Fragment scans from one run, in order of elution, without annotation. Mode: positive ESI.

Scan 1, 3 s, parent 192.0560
[87.0441,18]; [87.0918,36]
[105.9631,22]; [107.9600,62]
[123.9648,17]; [128.0196,18]
[134.9981,20]; [149.0137,114]
[151.0293,999]; [151.9499,24]
[152.0325,39]; [153.0275,154]
[167.0242,97]; [169.0399,535]
[171.0380,89]; [177.0200,26]
[179.0356,80]; [192.0561,33]

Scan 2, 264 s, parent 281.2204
[82.9450,88]; [84.9598,44]
[89.0596,68]; [109.1013,50]
[111.9468,39]; [135.1168,38]
[154.1593,73]; [168.1750,82]
[197.1655,63]; [211.1809,87]
[215.1733,41]; [216.9506,132]
[225.1022,120]; [234.9610,101]
[238.2532,47]; [239.1179,74]
[264.0310,40]; [281.2203,999]

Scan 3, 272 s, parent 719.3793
[60.0513,34]; [60.0528,37]
[126.0222,284]; [165.0912,999]
[166.0946,118]; [178.9832,44]
[188.8022,53]; [268.7642,56]
[297.2810,54]; [374.2361,254]
[699.0182,51]

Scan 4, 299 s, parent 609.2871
[81.0700,42]; [91.8899,48]
[91.8923,95]; [93.0806,42]
[126.0222,794]; [151.0755,999]
[152.0792,65]; [161.0961,58]
[175.1121,115]; [189.1278,61]
[191.1073,63]; [231.0320,49]
[292.1571,55]; [369.2771,57]
[374.2360,71]; [387.2895,79]
[459.3281,45]; [471.0502,42]

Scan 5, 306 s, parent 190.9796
[59.0496,117]; [82.0141,35]
[100.0244,83]; [105.0036,29]
[105.9631,999]; [107.9600,145]
[110.0089,256]; [121.9666,34]
[128.0195,935]; [146.0301,73]
[149.9530,339]; [151.0296,63]
[151.0356,48]; [151.9502,59]
[166.9817,38]; [167.9637,123]
[169.0401,48]; [169.9608,32]

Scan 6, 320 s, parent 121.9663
[56.9653,345]; [61.0077,43]
[62.9295,269]; [64.9276,13]
[70.0129,469]; [74.0390,10]
[79.0181,999]; [80.0346,18]
[80.9399,11]; [88.0232,305]
[97.0286,11]; [100.0245,37]
[103.9557,83]; [105.0700,28]
[121.9663,365]

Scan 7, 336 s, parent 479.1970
[59.0444,13]; [81.0700,14]
[86.0964,31]; [91.8908,43]
[95.0854,24]; [104.1071,66]
[125.0001,22]; [151.9750,14]
[155.0356,14]; [165.0911,142]
[184.0740,28]; [231.0970,34]
[240.0997,17]; [262.1126,14]
[343.2219,999]; [344.2254,194]
[355.6584,15]; [468.1764,15]

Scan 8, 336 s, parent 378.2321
[67.0189,41]; [80.9481,97]
[89.0599,40]; [90.9765,46]
[91.8902,65]; [120.1512,44]
[121.1019,42]; [147.1257,40]
[195.1230,50]; [243.0905,246]
[319.1948,261]; [320.1982,70]
[337.2050,999]; [337.2823,70]
[338.2084,200]; [343.2226,61]
[355.2159,312]; [356.2188,81]

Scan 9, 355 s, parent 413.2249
[71.0858,19]; [83.0010,13]
[85.1012,16]; [89.0598,24]
[115.0755,15]; [119.0858,141]
[121.0650,30]; [133.0862,18]
[162.9037,13]; [172.8094,13]
[179.7901,13]; [271.1544,31]
[273.2055,13]; [337.1825,41]
[345.2376,999]; [345.2597,21]
[346.2411,198]; [371.1597,14]

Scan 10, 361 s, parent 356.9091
[52.9046,35]; [84.9507,45]
[85.0108,39]; [90.9767,999]
[91.8913,103]; [95.0857,47]
[131.1081,46]; [170.9944,50]
[193.8899,50]; [206.0775,51]
[220.9347,506]; [262.0539,46]
[288.9221,198]

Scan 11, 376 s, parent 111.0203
[58.0656,54]; [70.0654,25]
[72.9374,39]; [77.9990,273]
[78.9993,53]; [79.9966,14]
[87.0041,999]; [88.0043,927]
[89.0020,427]; [90.9478,31]
[91.8906,12]; [93.0042,10]
[96.0094,73]; [97.0097,240]
[98.0073,133]; [99.0137,12]
[102.9567,11]

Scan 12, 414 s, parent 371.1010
[87.1239,36]; [89.0597,105]
[90.9767,999]; [91.0574,128]
[97.8742,38]; [133.0860,39]
[158.9640,137]; [184.8893,696]
[185.8893,49]; [225.9662,37]
[236.9066,63]; [238.0594,35]
[249.8829,38]; [275.9823,38]
[285.0092,59]; [295.3622,43]
[319.9042,41]; [347.9512,41]

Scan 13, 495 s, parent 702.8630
[76.9991,10]; [90.9767,474]
[144.8589,10]; [150.8583,12]
[158.9642,564]; [159.9676,15]
[193.8789,11]; [197.1260,11]
[226.9516,999]; [227.9549,44]
[247.9426,11]; [266.7469,11]
[294.9392,36]; [344.2988,12]
[362.9266,138]; [430.9148,12]
[581.7274,11]; [672.0110,13]

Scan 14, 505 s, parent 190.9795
[82.0139,56]; [86.9929,26]
[100.0245,77]; [105.9632,778]
[107.9600,165]; [110.0089,261]
[121.9664,79]; [123.9648,67]
[123.9730,26]; [126.9723,82]
[128.0195,999]; [140.9516,80]
[146.0301,87]; [149.9530,275]
[151.0355,55]; [151.9500,61]
[167.9635,104]; [169.9606,26]

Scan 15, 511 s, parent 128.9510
[68.9936,10]; [72.9372,10]
[77.0013,24]; [77.9989,331]
[84.0809,12]; [86.0065,76]
[87.0041,999]; [88.9526,23]
[96.0094,42]; [110.0202,13]
[111.9685,40]; [112.9669,21]
[113.9639,566]

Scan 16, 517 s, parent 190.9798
[59.0496,130]; [100.0244,87]
[103.9557,77]; [105.9631,962]
[107.9600,182]; [110.0089,233]
[121.9664,349]; [123.9647,362]
[128.0196,999]; [144.9826,62]
[146.0302,85]; [146.9808,65]
[149.9530,312]; [151.9496,72]
[166.9815,89]; [166.9880,65]
[167.9636,111]; [167.9773,61]

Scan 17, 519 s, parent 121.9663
[56.9653,218]; [61.0078,45]
[62.9295,252]; [64.9276,14]
[70.0129,458]; [79.0181,999]
[80.0345,23]; [82.0139,16]
[88.0233,272]; [100.0243,46]
[103.9557,93]; [105.0700,16]
[121.9664,396]

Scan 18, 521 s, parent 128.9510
[77.0014,16]; [77.9990,308]
[82.0653,11]; [84.0809,25]
[86.0065,61]; [87.0041,999]
[88.9527,28]; [96.0094,48]
[97.0077,26]; [100.0244,15]
[111.9685,42]; [112.9669,12]
[113.9639,489]

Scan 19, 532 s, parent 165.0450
[83.9299,25]; [84.9598,999]
[87.0442,30]; [102.9704,105]
[120.0810,123]; [120.9811,15]
[121.9664,12]; [124.0871,10]
[124.9566,17]; [125.9864,60]
[131.0706,11]; [142.9672,403]
[143.9673,15]; [143.9972,38]
[161.0135,26]; [163.0291,81]
[165.0450,109]

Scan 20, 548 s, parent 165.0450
[83.9299,14]; [84.9598,999]
[85.9454,12]; [87.0442,43]
[102.9703,103]; [107.0493,12]
[120.0810,181]; [120.9811,19]
[121.9664,13]; [124.9566,13]
[125.9865,60]; [131.0707,15]
[142.9671,257]; [143.9972,32]
[148.0186,18]; [161.0133,34]
[163.0291,125]; [165.0449,173]

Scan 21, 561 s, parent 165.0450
[84.9598,999]; [87.0441,34]
[102.9703,110]; [120.0810,143]
[120.9811,21]; [124.9566,11]
[125.9865,63]; [142.9672,239]
[143.9972,38]; [148.0188,12]
[161.0136,37]; [163.0291,112]
[165.0449,149]

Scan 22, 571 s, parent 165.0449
[84.9598,999]; [87.0442,20]
[102.9704,97]; [120.0810,123]
[120.9812,17]; [121.9663,11]
[125.9865,60]; [142.9672,153]
[143.9971,44]; [148.0186,11]
[161.0137,20]; [163.0292,69]
[165.0449,119]

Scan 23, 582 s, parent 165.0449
[84.9598,999]; [87.0442,22]
[102.9703,109]; [120.0810,112]
[120.9810,23]; [125.9865,66]
[142.9671,153]; [143.9970,50]
[148.0185,11]; [161.0135,34]
[163.0292,80]; [165.0449,130]

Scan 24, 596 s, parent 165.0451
[84.9598,999]; [87.0442,19]
[102.9704,110]; [120.0810,107]
[120.9810,21]; [125.9865,62]
[131.0706,12]; [142.9672,132]
[143.9972,45]; [161.0135,18]
[163.0292,69]; [165.0450,120]

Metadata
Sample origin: Homo sapiens
MS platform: Q Exactive
Preparation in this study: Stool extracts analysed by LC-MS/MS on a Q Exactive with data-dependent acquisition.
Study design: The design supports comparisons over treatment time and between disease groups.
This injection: material: feces; time: week 2; clinical group: Crohn's disease
Title: Untargeted Metabolomics Samples UCSD
